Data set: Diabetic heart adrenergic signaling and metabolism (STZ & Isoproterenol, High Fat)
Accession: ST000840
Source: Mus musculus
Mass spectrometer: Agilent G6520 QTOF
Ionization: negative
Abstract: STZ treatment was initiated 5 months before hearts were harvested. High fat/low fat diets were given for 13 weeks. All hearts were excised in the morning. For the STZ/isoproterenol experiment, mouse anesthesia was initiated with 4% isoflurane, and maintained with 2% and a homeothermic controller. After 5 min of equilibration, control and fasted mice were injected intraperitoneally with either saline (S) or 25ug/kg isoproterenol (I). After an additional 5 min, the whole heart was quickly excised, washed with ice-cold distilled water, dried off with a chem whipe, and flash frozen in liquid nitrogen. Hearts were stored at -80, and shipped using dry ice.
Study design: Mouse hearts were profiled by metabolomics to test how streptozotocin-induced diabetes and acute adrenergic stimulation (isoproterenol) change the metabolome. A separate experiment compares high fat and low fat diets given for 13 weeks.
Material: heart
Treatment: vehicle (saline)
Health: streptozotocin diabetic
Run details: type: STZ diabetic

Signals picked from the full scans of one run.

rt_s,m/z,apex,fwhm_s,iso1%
1295,138.975,1.5e3,26,-
1295,564.946,1.3e3,11,-
1295,306.980,9.3e2,15,-
1296,1087.068,1.8e3,23,-
1296,528.977,1.6e3,25,-
1296,405.989,1.4e3,28,-
1296,1067.077,1.2e3,25,-
1296,582.956,1.2e3,18,-
1296,482.957,8.4e2,26,-
1297,451.002,3.7e3,30,-
1297,1081.063,1.7e3,23,-
1297,484.968,1.5e3,19,-
1297,386.984,1.4e3,29,-
1297,740.034,1.2e3,26,-
1298,504.977,3.8e3,20,33
1298,466.979,2.7e3,22,19
1298,588.942,1.4e3,21,-
1298,737.021,1.2e3,22,49
1299,390.992,2.7e3,32,-
1299,747.304,2.0e3,14,42
1299,150.974,1.7e3,28,-
1299,312.890,1.1e3,10,-
1299,422.953,8.2e2,10,-
1300,755.019,3.8e3,24,34
1300,581.956,2.5e3,20,-
1300,719.035,2.4e3,23,-
1300,1103.044,1.3e3,18,-
1300,388.984,1.2e3,24,-
1300,1089.060,8.6e2,9,-
1300,452.005,8.2e2,27,-
1300,796.989,8.1e2,19,-
1301,510.966,2.4e3,28,-
1301,703.054,1.7e3,25,32
1301,192.983,1.4e3,30,-
1302,96.966,1.7e3,30,-
1302,1045.112,1.3e3,11,28
1302,373.026,1.2e3,28,-
1302,1088.072,8.7e2,22,-
1303,577.044,3.6e3,19,21
1303,640.922,1.8e3,19,-
1303,420.957,1.5e3,23,-
1303,777.003,1.3e3,20,-
1305,426.990,3.2e3,11,-
1305,262.997,2.4e3,28,-
1305,267.065,2.1e3,28,-
1305,658.933,1.4e3,20,-
1305,428.972,1.1e3,19,-
1305,292.886,1.0e3,11,-
1305,1045.115,8.8e2,11,-
1305,761.013,8.0e2,22,-
1306,385.986,1.9e3,32,-
1306,442.941,1.5e3,34,-
1306,445.999,8.3e2,7,-
1308,739.030,3.7e3,27,-
1308,426.982,2.8e3,13,-
1308,450.002,1.1e3,25,-
1309,524.931,2.6e3,12,-
1309,256.228,8.2e2,30,-
1311,178.882,2.2e3,15,-
1311,432.991,1.3e3,23,-
1312,196.898,4.5e3,14,-
1312,267.064,1.5e3,11,-
1313,274.873,4.0e3,12,16
1313,117.924,1.3e3,11,-
1314,192.905,2.8e3,12,-
1314,159.887,2.1e3,12,-
1314,135.890,1.8e3,9,-
1314,270.881,1.6e3,12,-
1314,776.998,8.5e2,10,-
1315,177.889,2.1e3,11,-
1315,428.830,1.1e3,8,-
1315,282.245,8.3e2,20,-
1317,351.851,2.0e3,14,-
1317,352.848,1.2e3,18,-
1317,959.950,8.1e2,16,-
1319,357.071,2.2e3,7,-
1319,257.918,9.9e2,17,-
1319,420.955,8.9e2,6,-
1319,558.053,8.3e2,10,-
1321,637.100,2.7e3,6,-
1321,938.978,9.2e2,36,-
1322,173.053,1.1e3,7,-
1322,156.941,1.0e3,13,-
1322,256.230,8.1e2,10,-
1323,155.040,4.5e3,8,-
1323,168.024,2.6e3,8,-
1323,303.075,1.6e3,9,-
1323,124.003,1.2e3,19,-
1323,388.988,1.1e3,8,-
1323,227.060,1.1e3,8,-
1323,210.922,1.0e3,17,-
1323,465.024,9.1e2,6,-
1324,132.025,3.6e3,9,-
1324,202.027,2.3e3,8,-
1324,325.098,2.1e3,8,-
1324,646.100,1.9e3,8,23
1324,96.005,1.5e3,8,-
1324,389.058,1.2e3,6,-
1324,307.082,8.1e2,7,-
1325,311.042,1.5e3,6,-
1325,704.097,1.0e3,10,-
1326,684.121,2.8e3,9,35
1326,397.990,2.1e3,6,-
1326,513.977,2.1e3,10,23
1326,342.026,8.0e2,7,-
1327,639.090,1.2e3,6,-
1327,322.009,1.1e3,7,-
1327,706.100,8.3e2,10,-
1328,306.061,2.2e3,7,-
1328,686.103,1.3e3,7,-
1328,700.095,1.3e3,9,-
1328,619.111,1.3e3,6,-
1328,369.554,1.2e3,9,-
1328,487.270,8.0e2,33,-
1330,259.915,8.4e2,17,-
1331,451.126,9.3e2,9,-
1332,451.130,1.1e3,8,-
1333,287.907,1.1e3,9,-
1333,461.260,9.1e2,53,-
1335,332.017,9.6e2,13,-
1336,665.052,3.2e3,10,20
1336,350.852,1.2e3,14,-
1336,332.021,9.4e2,10,-
1337,332.849,9.1e2,16,-
1337,176.036,8.2e2,9,-
1338,134.889,1.1e3,44,-
1339,157.008,1.7e3,7,-
1340,306.067,2.5e3,66,-
1340,293.881,9.6e2,13,-
1340,366.880,9.2e2,24,-
1340,268.892,8.9e2,13,-
1341,1121.993,8.4e2,235,-
1342,579.012,2.3e3,8,27
1343,386.976,3.0e3,8,-
1343,125.020,1.6e3,9,-
1344,309.000,1.8e3,9,-
1347,196.030,1.2e3,11,-
1347,179.022,9.8e2,11,-
1348,111.005,4.7e3,10,-
1348,300.008,2.6e3,10,-
1348,371.964,2.2e3,11,-
1348,134.031,1.9e3,10,-
1348,293.988,1.2e3,4,-
1348,196.028,1.2e3,7,-
1348,138.935,1.1e3,139,-
1348,534.930,1.1e3,12,-
1348,199.037,9.7e2,10,-
1348,455.958,9.2e2,12,-
1349,294.985,4.5e3,10,18
1349,116.063,2.4e3,6,-
1349,417.087,1.7e3,10,-
1350,456.955,4.0e3,10,20
1350,129.015,1.3e3,9,-
1351,742.050,1.6e3,9,-
1353,194.905,3.2e3,11,-
1353,450.936,1.4e3,14,-
1353,620.002,1.1e3,8,-
1358,314.896,1.1e3,15,-
1361,194.903,3.2e3,31,-
1361,184.979,9.2e2,8,-
1362,210.924,2.4e3,53,-
1362,129.017,1.1e3,11,-
1363,407.267,1.1e3,49,-
1365,330.894,8.7e2,9,-
1366,350.850,9.3e2,17,-
1367,196.970,1.2e3,12,-
1369,256.227,9.4e2,18,-
1370,116.950,1.2e3,10,-
1370,366.881,9.2e2,14,-
1373,287.903,1.5e3,50,-
1374,168.984,1.4e3,7,-
1375,314.897,8.9e2,39,-
1375,1121.992,8.1e2,225,-
1377,332.847,9.0e2,20,-
1380,280.227,1.3e3,48,-
1382,155.941,1.1e3,49,-
1382,293.881,1.1e3,105,-
1384,350.850,9.5e2,26,-
1385,230.906,1.1e3,9,-
1386,330.906,8.1e2,27,-
1387,256.228,1.0e3,31,-
1389,370.858,1.0e3,45,-
1390,116.955,1.6e3,66,-
1390,357.079,9.3e2,41,-
1391,364.879,2.1e3,260,-
1394,318.875,9.8e2,56,-
1394,197.032,8.9e2,27,-
1395,289.898,8.8e2,7,-
1395,176.039,8.0e2,42,-
1398,78.956,1.5e3,10,-
1399,150.964,1.1e3,7,-
1400,168.976,2.8e3,9,-
1400,156.939,1.5e3,83,-
1400,402.902,1.3e3,9,-
1401,324.925,2.4e3,10,-
1401,480.873,8.3e2,6,-
1401,134.888,8.0e2,14,-
1402,260.910,1.0e3,77,-
1402,370.858,1.0e3,29,-
1407,713.151,8.8e2,10,-
1407,332.854,8.7e2,14,-
1409,938.977,8.8e2,18,-
1411,395.855,9.9e2,33,-
1411,276.923,9.0e2,19,-
1412,156.940,1.6e3,6,-
1412,352.847,1.1e3,79,-
1416,338.885,1.1e3,45,-
1418,287.904,1.4e3,84,-
1418,983.975,1.2e3,36,-
1418,366.877,1.1e3,98,-
1420,311.897,9.6e2,150,-
1421,418.098,1.1e3,11,-
1423,314.893,1.1e3,32,-
1426,397.852,1.0e3,90,-
1427,260.912,9.3e2,20,-
1428,337.891,1.5e3,10,-
1435,330.906,1.1e3,21,-
1435,294.880,9.6e2,78,-
1438,310.893,2.4e3,230,-
1443,294.881,1.0e3,48,-
1444,260.911,9.7e2,21,-
1445,398.997,1.2e3,12,-
1449,338.885,1.3e3,47,-
1450,474.825,1.3e3,9,51
1451,330.907,9.0e2,8,-
1451,176.039,8.6e2,64,-
1452,396.854,3.1e3,238,-
1453,398.851,1.0e3,100,-
1453,346.045,9.8e2,13,-
1453,412.814,9.6e2,46,-
1454,262.997,3.3e3,28,-
1454,368.989,1.4e3,11,-
1454,534.792,9.6e2,14,40
1454,352.849,9.4e2,19,-
1455,503.984,1.7e3,12,-
1455,463.965,1.5e3,13,-
1455,350.850,9.5e2,183,-
1455,456.819,8.4e2,22,-
1457,357.079,8.4e2,33,-
1458,395.855,8.9e2,43,-
1458,256.227,8.8e2,40,-
1462,116.952,1.5e3,25,-
1462,280.226,1.1e3,43,-
1463,344.997,1.8e3,10,-
1465,338.979,2.3e3,10,-
1468,332.852,8.2e2,10,-
1469,116.956,1.6e3,18,-
1469,293.884,1.1e3,16,-
1470,283.255,1.9e3,156,27
1471,230.909,8.4e2,60,-
1472,332.847,9.3e2,10,-
1472,176.038,8.3e2,20,-
1473,395.859,8.3e2,13,-
1474,214.907,2.2e3,270,-
1477,287.901,1.2e3,10,-
1477,260.909,1.1e3,22,-
1478,194.915,2.0e3,16,-
1478,983.974,1.2e3,75,-
1478,397.854,1.1e3,97,-
1479,116.956,1.6e3,52,-
1479,330.906,9.2e2,15,-
1479,395.852,8.6e2,9,-
1483,174.949,2.0e3,204,-
1485,314.899,1.3e3,10,-
1485,338.884,1.2e3,17,-
1491,370.858,1.2e3,153,-
1491,269.509,1.0e3,11,-
1491,382.089,8.9e2,13,-
1492,346.047,1.3e3,12,-
1492,338.479,1.2e3,6,-
1493,299.493,1.0e3,12,-
1494,484.036,4.2e3,11,20
1494,260.506,2.6e3,10,28
1494,134.042,2.4e3,10,-
1494,522.016,1.6e3,10,21
1494,500.008,1.2e3,13,-
1494,352.847,1.1e3,59,-
1495,208.529,2.6e3,11,-
1495,290.489,1.7e3,14,-
1495,338.483,1.5e3,7,57
1495,293.882,1.3e3,102,-
1495,309.496,9.8e2,11,-
1496,206.061,1.2e3,10,-
1496,172.518,9.6e2,13,-
1497,294.881,9.7e2,19,-
1498,335.892,1.8e3,130,-
1501,412.816,9.3e2,7,-
1505,294.879,8.8e2,14,-
1506,280.228,1.1e3,77,-
1512,335.894,1.7e3,23,-
1513,194.914,1.7e3,12,-
1515,260.911,1.1e3,55,-
1515,395.860,8.3e2,9,-
1518,1112.958,1.1e3,538,-
1518,352.846,9.9e2,8,-
1518,268.892,8.4e2,82,-
1526,366.880,8.7e2,30,-
1529,173.952,2.0e3,315,-
1529,474.830,1.6e3,97,-
1529,318.877,1.0e3,93,-
1530,194.928,1.6e3,14,-
1532,259.913,1.8e3,281,-
1532,380.893,8.1e2,82,-
1533,1040.011,8.6e2,141,-
1535,136.932,3.9e3,309,-
1536,337.889,1.7e3,113,-
1537,198.948,2.4e3,190,-
1537,311.897,1.1e3,127,-
1537,330.902,1.0e3,6,-
1538,155.941,1.8e3,216,-
1541,352.850,1.1e3,18,-
1542,294.881,1.1e3,78,-
1546,337.890,1.6e3,11,-
1546,983.977,1.0e3,35,-
1549,335.893,1.8e3,67,-
1549,311.901,1.1e3,18,-
1552,138.935,1.0e3,100,-
1552,456.819,8.4e2,67,-
1554,174.055,8.1e2,19,-
1556,366.876,1.2e3,61,-
1556,276.926,9.2e2,25,-
1557,395.857,9.9e2,104,-
1557,230.909,9.2e2,91,-
1559,440.860,1.2e3,204,37
1559,314.900,1.0e3,10,-
1559,280.226,9.9e2,22,-
1559,534.795,8.0e2,99,-
1561,293.881,9.6e2,10,-
1562,397.854,1.2e3,39,-
1563,260.911,1.4e3,70,-
1563,347.032,9.8e2,46,-
1565,338.886,1.3e3,71,-
1569,398.851,1.1e3,63,-
1570,116.956,1.7e3,56,-
1572,412.814,8.6e2,51,-
1573,274.873,1.5e3,91,-
1574,312.898,2.6e3,247,-
1575,257.916,2.3e3,241,-
1575,337.888,1.7e3,44,-
1578,314.895,1.3e3,65,-
1579,380.893,9.4e2,28,-
1580,155.940,1.2e3,18,-
1584,983.974,9.4e2,33,-
1584,440.862,8.9e2,16,-
1585,293.882,9.2e2,38,-
1585,474.827,8.7e2,13,-
1586,134.042,8.1e2,11,-
1587,156.939,1.2e3,26,-
1587,332.853,9.1e2,19,-
1589,447.991,3.6e3,12,-
1589,461.260,1.3e3,6,-
1590,505.975,3.0e3,22,-
1590,194.904,2.6e3,14,-
1590,310.893,1.8e3,41,-
1590,330.851,9.4e2,34,-
1593,234.915,3.9e3,298,-
1593,432.253,1.4e3,27,-
1593,503.269,9.9e2,6,-
1593,402.185,8.7e2,8,-
1595,210.924,2.9e3,126,-
1595,473.272,1.3e3,28,-
1595,619.317,8.9e2,11,-
1595,529.274,8.6e2,35,-
1595,657.322,8.3e2,7,-
1595,618.320,8.2e2,8,-
1596,287.903,1.6e3,141,-
1596,501.261,8.8e2,9,-
1596,470.244,8.2e2,8,-
1596,488.268,8.1e2,35,-
1597,489.274,1.3e3,6,-
1597,701.357,1.1e3,11,-
1597,515.271,8.4e2,8,-
1598,233.917,4.5e3,275,-
1598,288.901,4.0e3,172,-
1598,617.333,1.4e3,19,-
1598,607.362,1.3e3,18,-
1598,697.332,1.1e3,27,70
1598,635.340,1.1e3,13,-
1598,268.894,1.0e3,33,-
1598,656.326,9.7e2,16,-
1598,709.337,8.5e2,29,-
1599,503.264,1.1e3,5,-
1599,983.970,1.1e3,13,-
1599,727.346,1.1e3,26,62
1599,619.324,1.0e3,13,-
1600,407.268,2.1e3,46,-
1600,661.350,1.1e3,21,-
1600,643.343,1.1e3,21,-
1600,645.340,9.0e2,11,-
1601,699.362,1.9e3,18,-
1601,447.262,1.5e3,48,-
1601,475.284,1.0e3,19,-
1601,247.036,9.3e2,56,-
1602,461.270,2.0e3,16,-
1602,449.276,1.3e3,30,-
1602,673.346,1.3e3,32,56
1602,459.292,1.1e3,33,-
1602,330.906,1.0e3,30,-
1602,755.368,1.0e3,13,-
1602,753.357,9.7e2,25,-
